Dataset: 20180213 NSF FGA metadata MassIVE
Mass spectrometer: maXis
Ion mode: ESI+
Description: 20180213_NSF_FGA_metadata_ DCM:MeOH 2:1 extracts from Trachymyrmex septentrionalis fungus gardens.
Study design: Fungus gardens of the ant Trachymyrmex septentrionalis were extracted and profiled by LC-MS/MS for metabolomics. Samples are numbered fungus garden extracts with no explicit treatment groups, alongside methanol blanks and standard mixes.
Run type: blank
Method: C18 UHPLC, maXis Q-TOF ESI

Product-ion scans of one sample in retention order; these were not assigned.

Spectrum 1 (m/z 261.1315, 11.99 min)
151.0352 8
160.1125 9
170.9943 8
178.0924 7
183.0902 10
186.0513 3
202.1019 6
215.8910 10
230.0811 8
261.1332 100

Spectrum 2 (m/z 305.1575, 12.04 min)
108.0621 8
303.1380 10
305.1589 100

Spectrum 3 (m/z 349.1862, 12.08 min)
141.0493 11
233.9818 9
319.1989 8
347.1612 5
349.1855 100

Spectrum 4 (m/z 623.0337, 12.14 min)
227.9305 11
245.9435 12
274.9330 11
282.9708 7
331.9556 17
351.9532 9
354.9399 9
373.9611 9
393.9667 14
415.9656 18
416.9484 9
455.9936 18
475.9902 30
477.9858 33
540.0071 82
540.0656 7
540.9968 12
541.0278 16
558.0103 17
621.4097 9
621.5222 8
623.0308 100

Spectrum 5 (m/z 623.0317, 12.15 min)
204.9804 6
289.9493 9
290.9313 7
291.9379 6
331.9548 14
351.9556 10
353.9580 6
373.9622 10
393.9697 18
413.9828 21
414.9592 6
415.9698 16
455.9901 14
457.9848 5
475.9874 8
477.9884 40
494.0005 10
540.0081 79
541.0073 12
558.0183 39
621.4310 6
623.0328 100

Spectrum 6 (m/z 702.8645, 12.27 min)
158.9673 46
164.0038 6
164.9620 9
215.1269 6
226.9515 100
227.9625 6
228.9617 6
243.8573 7
294.8670 6
294.9464 16
362.9199 32
366.9566 6
430.9209 11
439.0892 6
462.2548 10
466.7984 6
498.8813 7
498.9711 6
509.4477 9
541.8132 6
572.0815 7
699.1433 11

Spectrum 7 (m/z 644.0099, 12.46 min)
196.8557 13
214.9211 13
228.8676 16
282.9001 20
336.8389 15
351.2375 12
366.3668 15
384.0407 13
402.9858 22
405.7873 13
412.9746 14
437.2038 19
475.8333 13
483.6635 17
486.7307 13
499.6964 12
500.7264 15
504.2222 13
539.9930 16
565.6044 13
603.0375 12
644.0118 100

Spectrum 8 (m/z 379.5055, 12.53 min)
115.9598 100
125.9937 17
133.9686 11
141.9595 14
156.9622 12
202.8870 13
238.0575 13
240.9166 12
269.8561 13
269.9301 15
270.9635 12
279.8401 13
288.9224 11
289.9444 11
290.9850 14
292.8322 15
296.9827 18
318.8063 15
320.2667 11
329.9872 14
332.9336 15
336.8203 14

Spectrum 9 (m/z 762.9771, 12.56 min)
214.9252 15
248.8991 11
477.9840 9
509.7995 9
540.0207 25
564.6288 9
602.0292 49
603.0260 16
622.0224 13
637.9488 13
655.9610 8
675.9860 13
677.9599 87
678.9737 20
679.9656 8
693.9758 13
695.9808 71
721.9513 100
722.9327 10
723.9707 15
739.9625 11
740.9552 9

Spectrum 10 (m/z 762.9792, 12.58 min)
163.9923 7
246.8670 7
282.8750 7
356.2426 7
391.7472 9
477.9834 14
517.9896 10
540.0043 9
544.2005 7
564.0341 8
602.0294 35
655.9329 8
675.9532 9
677.9668 100
678.9608 23
695.9737 48
696.9789 7
701.9348 7
721.9445 74
722.9501 22
739.9597 22
740.9794 7

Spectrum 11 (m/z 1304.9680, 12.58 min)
230.8859 7
244.8820 4
246.8583 4
259.8923 5
264.8761 4
439.1169 4
522.7520 4
576.5412 4
622.0294 5
683.9655 8
701.9587 100
702.9705 19
703.9628 35
704.9638 16
705.9672 6
711.8759 5
711.9582 24
713.9521 8
739.9660 5
851.9123 7
950.5138 4
1304.9720 26

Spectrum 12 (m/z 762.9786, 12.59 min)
300.9363 6
415.8376 5
448.7425 6
517.9943 6
539.9884 8
578.1251 5
602.0315 14
610.9402 6
622.0200 6
677.9653 100
678.9725 22
693.9691 6
694.9743 7
695.9738 26
696.9791 5
705.9775 10
719.9420 6
721.9573 77
722.9861 7
723.9490 9
739.9734 18
740.9823 9

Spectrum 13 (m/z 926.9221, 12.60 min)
159.9723 10
170.8730 10
177.9823 10
180.8884 10
200.8770 13
209.8837 12
246.8620 100
253.9077 12
260.8994 20
262.8824 11
262.9023 11
264.8715 13
282.8828 21
295.9056 11
305.8979 15
318.7947 14
415.0041 11
499.7794 9
527.9208 11
644.0067 17
705.9934 23
721.9653 16

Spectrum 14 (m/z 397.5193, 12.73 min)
113.9566 15
115.9624 100
116.9616 27
131.9722 15
133.9755 57
199.0214 16
211.0687 21
214.9150 16
255.9654 15
277.9712 33
298.9680 26
307.9708 44
308.9709 24
313.2019 16
328.9803 19
330.7956 15
330.9427 15
338.9916 31
355.9566 17
373.9614 36
375.9698 15
393.9802 15

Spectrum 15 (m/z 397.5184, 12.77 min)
113.9620 33
115.9629 100
133.9708 57
134.9713 12
168.0003 12
174.9003 12
219.8121 13
256.8825 12
277.9613 30
297.9745 12
307.9832 23
316.9762 21
319.1089 14
319.9640 13
327.9870 12
328.9750 12
331.9539 15
346.9895 12
347.9802 13
351.9581 12
393.9677 20
395.9653 20

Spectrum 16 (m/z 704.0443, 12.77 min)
133.9716 14
262.8157 13
272.9790 10
333.8197 11
338.0480 12
375.2276 9
410.8289 13
475.9858 18
496.1927 14
500.7748 8
513.8192 10
536.9266 10
538.7234 12
539.9984 9
564.7119 12
602.0125 10
621.9232 11
622.0333 12
640.0458 13
644.0078 100
645.0206 18
681.3149 8

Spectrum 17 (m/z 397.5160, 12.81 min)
113.9616 22
115.9587 100
116.9621 10
133.9698 49
177.9793 12
184.9673 11
188.0076 10
244.9313 10
255.9645 10
256.9630 11
267.9403 10
274.9398 12
297.9774 30
298.9650 10
308.9758 17
318.9777 20
348.9882 10
351.9578 18
353.9624 14
356.9897 12
393.9846 13
395.9699 10

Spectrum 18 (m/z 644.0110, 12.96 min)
208.9277 8
289.9630 10
331.9871 7
373.9558 5
375.4051 7
380.8152 6
399.2265 6
456.0363 6
501.9934 5
518.0153 15
522.6359 5
540.0012 5
541.9855 7
542.0338 5
562.0127 6
583.0194 12
602.0113 5
602.9899 8
603.0365 9
622.0205 7
640.9528 6
644.0110 100

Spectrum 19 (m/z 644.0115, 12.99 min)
126.0075 6
274.9193 9
279.9825 9
310.9374 5
316.9183 5
324.8559 8
338.9298 5
359.0964 6
397.7735 5
447.1588 7
449.9424 10
456.9878 6
472.0870 7
519.9873 5
534.6661 5
540.9783 10
562.0120 8
602.0268 22
639.9907 9
640.4004 5
640.9782 6
644.0056 100

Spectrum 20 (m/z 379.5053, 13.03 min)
113.9659 20
115.9608 100
133.9680 66
136.0088 19
212.9815 23
230.0416 16
237.0573 21
248.9384 16
274.9365 16
279.1465 16
289.9829 16
290.9394 20
295.1660 18
295.1949 49
301.1695 16
305.9808 16
313.2079 42
315.1649 17
331.2155 24
332.9434 23
337.1851 18
355.1973 16

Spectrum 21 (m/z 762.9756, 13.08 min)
391.2094 11
393.9778 16
413.9717 10
540.0032 23
541.0258 11
550.6320 11
550.9586 11
602.0210 39
622.0388 12
675.9496 10
677.9667 100
693.9865 10
695.9824 61
696.0948 10
696.9803 14
712.9453 10
713.9636 10
719.9407 9
721.9489 61
722.9481 22
739.0012 9
739.9926 11

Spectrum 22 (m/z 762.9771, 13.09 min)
140.0720 17
149.0480 12
321.9193 11
460.9873 13
482.0068 12
540.0161 22
602.0291 43
603.0276 11
622.0491 21
622.9602 13
656.7251 16
657.9506 15
677.9001 15
677.9694 100
695.9838 53
701.9761 12
705.9266 11
719.9634 14
721.9398 49
737.9737 17
738.0420 11
739.9606 40

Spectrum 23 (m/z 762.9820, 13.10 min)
365.8408 8
414.9463 9
450.8125 16
459.9940 10
473.9219 8
499.0057 8
520.0062 9
536.7578 9
540.0103 17
602.0271 30
612.9186 10
622.0337 10
637.9479 17
677.9663 100
678.9444 14
695.9567 58
696.9835 14
719.9416 12
721.9534 94
722.9653 27
736.0860 11
739.9539 29

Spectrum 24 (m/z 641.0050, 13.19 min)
306.9546 8
333.9584 13
401.1158 11
402.9828 14
419.1367 15
455.9795 17
465.7256 9
474.9186 15
518.0167 9
536.1218 7
537.8286 10
539.9924 14
569.0602 12
573.7302 10
602.0237 100
603.0310 16
622.0943 11
641.0095 14

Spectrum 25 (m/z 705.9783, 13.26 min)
200.9962 8
245.9525 10
335.1590 14
371.9038 9
387.7025 7
469.1015 8
473.7686 7
489.0357 7
602.0321 40
602.7058 8
606.9926 10
622.0280 12
631.9615 11
633.7440 8
644.0087 100
644.1627 7
644.9447 11
645.0197 8
668.9991 11
686.9990 11
687.0705 8
703.9889 11

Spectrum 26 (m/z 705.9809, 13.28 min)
179.1610 9
316.8989 11
333.8681 10
375.8222 11
393.9902 13
495.9144 9
555.8273 10
566.1877 9
582.0123 13
595.6616 12
602.0336 13
603.0573 10
622.0203 17
622.0472 13
623.0336 10
640.9572 9
644.0161 100
645.0081 9
660.0615 11
685.9194 14
685.9751 10
696.4601 11

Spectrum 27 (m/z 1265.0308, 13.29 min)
489.9104 7
548.7222 8
570.0897 4
582.1267 9
585.6516 6
597.6848 10
610.6231 8
622.0121 4
643.9026 8
644.0182 100
645.0284 32
645.6539 12
761.0402 5
808.0460 10
889.0120 6
917.5576 10
919.5535 8
945.9167 6
1057.4727 8
1074.4125 8

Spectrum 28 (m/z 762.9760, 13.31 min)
140.0755 10
151.9813 9
288.9058 8
289.9929 9
360.8705 10
378.9891 14
438.9950 13
447.8881 13
502.0284 15
602.0207 40
622.0287 21
643.9994 9
677.9662 100
678.9545 10
695.9753 28
696.0590 8
696.9788 11
720.9634 12
721.9446 53
722.3062 11
722.9628 24
739.9654 26

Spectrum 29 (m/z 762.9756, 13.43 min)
227.9253 9
430.2012 10
456.9658 11
458.0060 17
466.9141 10
502.9810 9
540.0021 18
549.9149 11
602.0178 24
623.0106 11
644.0089 18
665.8215 11
677.9621 100
678.9662 21
688.9038 9
693.9433 14
695.9467 26
695.9918 12
697.0061 13
705.9814 14
721.9448 53
722.9539 25

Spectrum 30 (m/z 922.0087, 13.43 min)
301.1418 18
341.9406 10
530.2917 8
560.9078 7
587.8290 6
607.5957 8
622.0447 16
633.0518 15
645.0270 7
676.5940 9
711.9387 11
730.6840 9
751.6596 11
754.6154 7
761.4890 9
764.5586 9
785.9601 17
790.0024 10
815.9367 12
838.9628 9
855.8339 8
922.0156 100

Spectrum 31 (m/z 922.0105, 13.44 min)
164.9731 12
204.9123 13
250.9385 7
252.8629 11
286.0733 16
297.2398 9
301.1469 13
301.9440 6
505.6534 5
547.9202 12
569.7196 8
573.6980 8
622.0342 10
643.9999 16
711.9181 10
713.9393 12
729.9166 11
744.6660 9
753.0593 10
784.9255 6
856.8958 10
922.0121 100

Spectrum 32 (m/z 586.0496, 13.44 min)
204.8553 10
276.8853 17
293.0526 12
322.8401 12
330.0181 8
393.9482 18
394.2166 10
397.8434 13
398.8468 12
398.9543 13
413.9934 10
455.9864 27
456.9955 20
475.9619 12
476.0061 12
481.2342 7
494.0089 9
505.5748 10
557.9443 8
558.0168 100
559.0070 16
586.0476 28

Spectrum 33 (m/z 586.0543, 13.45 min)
162.0517 14
168.0034 16
170.9619 16
265.9481 13
287.9456 10
311.9336 12
329.9753 12
333.9446 10
352.8217 20
357.1602 11
375.2484 11
409.8442 12
413.9760 11
431.0857 13
433.9823 19
455.9888 8
476.0063 22
476.9787 9
478.9126 17
557.9669 10
558.0180 100
559.0143 21

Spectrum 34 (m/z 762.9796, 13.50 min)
140.0651 16
404.8954 12
461.8948 13
502.0152 14
539.9996 17
541.0071 14
544.0144 14
555.9279 12
571.8467 11
582.0301 19
602.0264 17
615.9421 17
622.0302 11
623.0273 11
677.9617 100
678.9551 18
678.9846 17
687.0845 14
695.9662 42
719.9285 11
721.9479 46
739.9567 34

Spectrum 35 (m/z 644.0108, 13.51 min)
279.9725 14
298.7350 15
339.1179 17
364.8223 12
391.0175 15
413.9658 13
427.8974 10
457.9730 11
489.8779 11
493.7582 15
499.7747 11
509.9612 12
518.0088 14
540.0021 8
560.0089 7
599.9653 9
600.9626 10
602.0062 29
602.0508 20
603.0291 16
633.7909 6
644.0121 100

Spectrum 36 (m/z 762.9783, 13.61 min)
313.8402 21
438.9423 15
439.9414 14
485.7873 16
507.9330 14
532.6174 13
540.0140 52
541.0091 16
544.0080 20
602.0361 26
610.6459 17
655.9213 19
677.9652 100
678.9681 25
693.9434 16
695.9648 29
696.9698 26
721.9583 64
722.9509 23
735.9684 13
739.9603 32
740.0485 16

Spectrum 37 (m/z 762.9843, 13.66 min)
140.0923 13
359.0117 12
455.9712 15
491.9279 15
564.0227 20
602.0280 34
603.0219 21
613.9094 17
622.0135 20
637.9476 19
643.9954 15
675.9647 11
677.9579 83
695.9826 26
696.9877 33
714.9805 13
720.9497 14
721.9423 100
722.9464 14
723.9783 13
739.9603 18
758.0110 13

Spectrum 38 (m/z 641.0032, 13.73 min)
191.9575 21
313.2053 16
317.8964 29
347.8646 28
382.7334 22
415.2167 17
446.8593 25
455.9994 20
475.6996 25
485.1671 21
502.7529 19
510.4787 40
517.6291 30
523.0776 25
538.7971 17
539.9833 22
554.8474 24
556.5176 21
572.0583 27
600.0757 32
601.9490 22
602.0204 100

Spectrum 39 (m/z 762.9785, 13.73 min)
238.9008 14
289.9220 22
334.9482 16
342.1541 17
351.9571 12
371.9679 16
412.8681 15
439.9936 14
502.0137 21
540.0180 13
581.9907 14
602.0134 19
629.9597 13
657.9450 15
677.9616 100
678.9520 14
678.9978 14
695.9655 56
697.9904 14
721.9536 64
722.9643 18
739.9617 36

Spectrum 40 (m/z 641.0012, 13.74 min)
121.0075 18
339.9632 16
377.2069 14
394.9642 12
456.0002 17
457.8257 12
476.0191 16
529.1356 10
565.9301 13
582.0055 13
600.1639 6
601.9307 8
601.9631 12
602.0212 100
623.9985 10
641.0099 39

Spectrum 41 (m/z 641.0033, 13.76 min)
290.0110 16
339.9976 19
371.9478 17
392.9147 27
413.8254 13
418.1063 16
476.9772 12
496.7319 12
518.9966 13
520.8679 10
538.0148 27
540.0115 22
542.0048 11
542.9276 21
563.0144 16
580.0334 13
582.0280 16
597.0549 15
602.0270 100
604.0214 13
619.9221 20
630.9443 23

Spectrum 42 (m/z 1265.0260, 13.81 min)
488.6623 10
543.6874 9
626.5877 13
637.7937 7
637.8395 5
643.6106 12
644.0112 100
644.9834 9
645.0261 8
646.0488 5
666.7035 9
735.8165 13
845.2455 14
913.9588 9
1010.4493 5
1058.9974 6
1128.3007 7
1128.6820 5
1155.6848 8

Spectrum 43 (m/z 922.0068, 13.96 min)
254.0080 16
470.8298 8
537.8682 11
584.1058 7
652.7988 9
670.5184 11
672.7941 6
693.9722 9
758.6562 10
780.9655 9
789.9729 7
826.9916 6
829.9395 5
859.8808 10
922.0109 100

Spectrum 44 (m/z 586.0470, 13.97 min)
212.0544 18
214.9908 17
268.8921 18
269.9337 13
316.9562 13
331.9507 15
362.7960 10
394.9775 5
413.9714 6
470.7770 11
472.8102 12
476.0290 15
483.0312 9
558.0155 100
584.0254 9
586.0485 25

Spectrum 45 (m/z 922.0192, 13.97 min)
175.9505 9
193.0228 12
249.1606 13
289.1365 6
359.9621 15
450.8086 14
465.0748 6
469.9532 10
568.9265 5
644.0057 7
708.9002 8
760.5162 6
814.8032 12
826.8775 5
922.0085 100

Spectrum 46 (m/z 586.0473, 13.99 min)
125.9936 16
209.9892 9
237.9275 20
268.0112 13
269.9964 12
272.9928 11
312.0136 8
331.0095 20
331.9942 10
347.9696 11
362.8277 10
391.9687 17
413.9800 11
476.0483 5
489.1252 9
495.9960 26
503.0385 10
531.7917 22
538.0327 17
558.0125 100
559.0285 31

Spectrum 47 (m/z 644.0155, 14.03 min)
332.9569 9
350.9455 6
364.9516 7
371.9833 6
374.9752 5
388.7443 6
389.6855 7
398.9017 8
428.8719 8
497.9955 5
516.7718 5
520.0062 4
587.1389 6
602.0212 24
603.0486 11
604.0328 6
618.9306 6
619.9756 11
622.0366 10
639.9561 4
641.6863 6
644.0096 100
